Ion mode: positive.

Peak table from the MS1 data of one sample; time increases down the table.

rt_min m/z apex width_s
9.23 182.985 3.0e1 4
9.23 113.018 1.2e1 13
9.24 128.953 4.6e1 6
9.25 111.983 1.9e1 7
9.25 159.971 1.4e1 5
9.26 277.187 3.9e1 4
9.26 241.886 1.9e1 6
9.27 111.520 2.0e1 11
9.27 158.006 1.9e1 6
9.28 110.020 2.8e1 20
9.30 112.516 1.3e1 5
9.31 112.017 6.2e1 27
9.31 130.015 1.1e1 4
9.32 387.181 2.5e1 4
9.32 139.989 2.1e1 5
9.34 158.002 1.2e1 5
9.35 102.094 2.3e1 14
9.35 182.992 2.1e1 4
9.37 241.879 1.7e1 5
9.38 128.954 4.5e1 33
9.38 182.984 2.7e1 6
9.38 185.984 1.4e1 3
9.40 154.996 3.2e1 5
9.41 201.008 2.8e1 4
9.45 158.006 1.7e1 3
9.45 100.014 1.3e1 10
9.46 115.968 2.3e1 30
9.48 184.996 1.9e1 4
9.48 241.891 1.9e1 4
9.49 111.521 2.1e1 17
9.49 329.012 1.6e1 2
9.50 186.965 4.1e1 6
9.50 241.888 2.2e1 4
9.50 327.014 1.4e1 3
9.50 111.982 2.1e1 7
9.51 304.290 2.1e1 5
9.52 304.284 2.2e1 5
9.53 182.986 2.8e1 4
9.54 113.016 1.2e1 7
9.55 130.966 3.2e1 8
9.56 184.990 2.2e1 8
9.56 387.190 1.2e1 6
9.57 155.004 3.4e1 11
9.59 159.967 1.3e1 4
9.59 303.885 1.2e1 3
9.60 241.887 2.3e1 8
9.61 100.509 3.1e1 13
9.61 102.092 1.3e1 4
9.61 117.963 1.2e1 6
9.65 112.954 1.2e1 6
9.67 186.962 3.4e1 6
9.67 194.122 1.3e1 4
9.69 143.960 2.8e1 5
9.71 201.010 2.9e1 13
9.71 158.007 2.4e1 6
9.71 113.017 1.2e1 6
9.72 154.998 3.7e1 6
9.72 113.965 7.0e1 6
9.73 184.990 1.5e1 3
9.74 139.993 2.1e1 7
9.81 186.963 4.2e1 9
9.81 241.891 2.8e1 10
9.81 115.968 2.4e1 22
9.81 111.985 1.8e1 12
9.83 184.987 1.6e1 3
9.83 130.968 3.2e1 8
9.84 169.975 1.2e1 4
9.85 111.521 2.3e1 15
9.86 143.957 2.1e1 3
9.86 184.991 2.1e1 7
9.86 158.005 1.6e1 5
9.87 139.992 2.1e1 3
9.88 241.887 2.4e1 7
9.89 105.036 1.6e1 3
9.90 128.951 3.8e1 6
9.94 128.954 3.4e1 8
9.95 186.957 3.8e1 5
9.95 158.005 1.4e1 3
9.96 185.985 1.7e1 4
9.98 139.992 1.7e1 4
9.99 201.012 2.4e1 3
10.00 115.968 2.3e1 6
10.00 140.995 1.3e1 8
10.00 112.521 1.2e1 9
10.01 186.960 4.1e1 3
10.03 113.017 1.1e1 11
10.05 111.517 1.9e1 2
10.06 182.981 3.0e1 9
10.07 155.002 3.2e1 9
10.08 184.987 2.1e1 24
10.09 523.274 1.9e1 6
10.10 186.964 3.4e1 4
10.10 112.515 1.3e1 4
10.11 318.304 4.1e1 4
10.12 110.019 3.6e1 64
10.12 157.999 1.2e1 4
10.14 182.984 3.5e1 8
10.14 154.997 3.0e1 3
10.16 112.519 1.4e1 8
10.17 135.119 4.8e1 5
10.17 113.019 1.2e1 9
10.18 297.244 4.1e1 5
10.19 185.987 1.1e1 4
10.20 128.954 3.7e1 16
10.20 143.963 1.7e1 4
10.20 117.959 1.1e1 9
10.23 143.959 2.6e1 4
10.23 112.964 1.6e1 3
10.25 115.967 2.1e1 8
10.25 1032.541 1.3e1 5
10.26 139.990 3.1e1 11
10.27 184.992 1.8e1 4
10.27 140.991 1.3e1 7
10.28 191.181 6.4e1 4
10.28 381.268 5.5e1 6
10.29 135.118 5.9e1 5
10.29 376.307 4.8e1 3
10.29 297.245 4.7e1 3
10.29 332.290 1.4e1 5
10.29 107.084 1.3e1 2
10.30 121.103 1.6e1 5
10.32 703.838 6.6e1 4
10.32 702.348 5.5e1 3
10.32 568.228 4.3e1 5
10.32 279.238 3.7e1 3
10.32 286.123 1.8e1 3
10.33 1045.534 6.6e1 4
10.33 1335.739 6.4e1 4
10.33 728.294 4.6e1 3
10.33 568.241 4.5e1 6
10.33 1042.029 4.5e1 4
10.33 1380.213 4.4e1 3
10.33 1068.989 3.7e1 3
10.33 1378.705 2.8e1 3
10.33 365.654 2.8e1 4
10.33 1355.757 2.7e1 3
10.33 726.290 1.6e1 6
10.33 729.315 1.6e1 7
10.34 569.241 5.8e1 5
10.34 262.232 5.7e1 4
10.34 499.326 5.5e1 5
10.34 715.329 5.0e1 3
10.34 285.121 3.9e1 3
10.34 731.792 3.5e1 4
10.34 575.272 3.3e1 4
10.34 369.143 3.3e1 5
10.34 729.286 3.0e1 3
10.34 471.257 2.2e1 3
10.34 742.279 1.7e1 4
10.38 182.984 3.1e1 8
10.38 191.182 1.3e1 5
10.38 153.983 1.1e1 3
10.39 102.090 1.7e1 16
10.40 376.313 5.4e1 8
10.40 143.962 2.7e1 8
10.40 111.521 2.2e1 16
10.40 115.970 1.9e1 7
10.41 130.971 3.0e1 9
10.42 112.518 1.6e1 10
10.42 111.984 1.1e1 2
10.45 112.958 1.3e1 5
10.49 158.965 6.5e1 17
10.49 115.965 2.2e1 6
10.49 277.621 1.9e1 3
10.50 617.242 4.9e1 4
10.50 286.626 2.9e1 5
10.50 493.276 2.8e1 5
10.51 452.245 5.0e1 6
10.52 253.225 1.5e1 5
10.53 186.958 3.3e1 6
10.53 130.966 3.0e1 6
10.54 140.999 1.8e1 6
10.54 185.990 1.2e1 4
10.54 184.988 2.0e1 4
10.54 201.015 1.7e1 4
10.56 128.956 2.8e1 5
10.56 480.309 1.9e1 4
10.58 365.648 1.7e1 3
10.58 830.231 1.3e1 5
10.59 728.292 2.9e1 4
10.59 426.267 1.9e1 3
10.59 143.962 1.8e1 3
10.60 569.246 3.6e1 5
10.60 697.390 2.9e1 5
10.60 358.157 2.5e1 5
10.60 661.361 1.4e1 3
10.60 355.283 6.4e1 4
10.60 709.430 6.1e1 3
10.60 1042.515 5.9e1 3
10.60 730.781 3.7e1 4
10.60 731.795 3.1e1 3
10.60 715.316 3.1e1 2
10.60 673.302 2.9e1 4
10.60 710.423 2.4e1 4
10.60 729.283 2.2e1 3
10.60 1377.737 2.1e1 3
10.60 285.623 1.2e1 3
10.61 366.148 6.8e1 4
10.61 262.231 5.0e1 4
10.61 1406.657 4.5e1 3
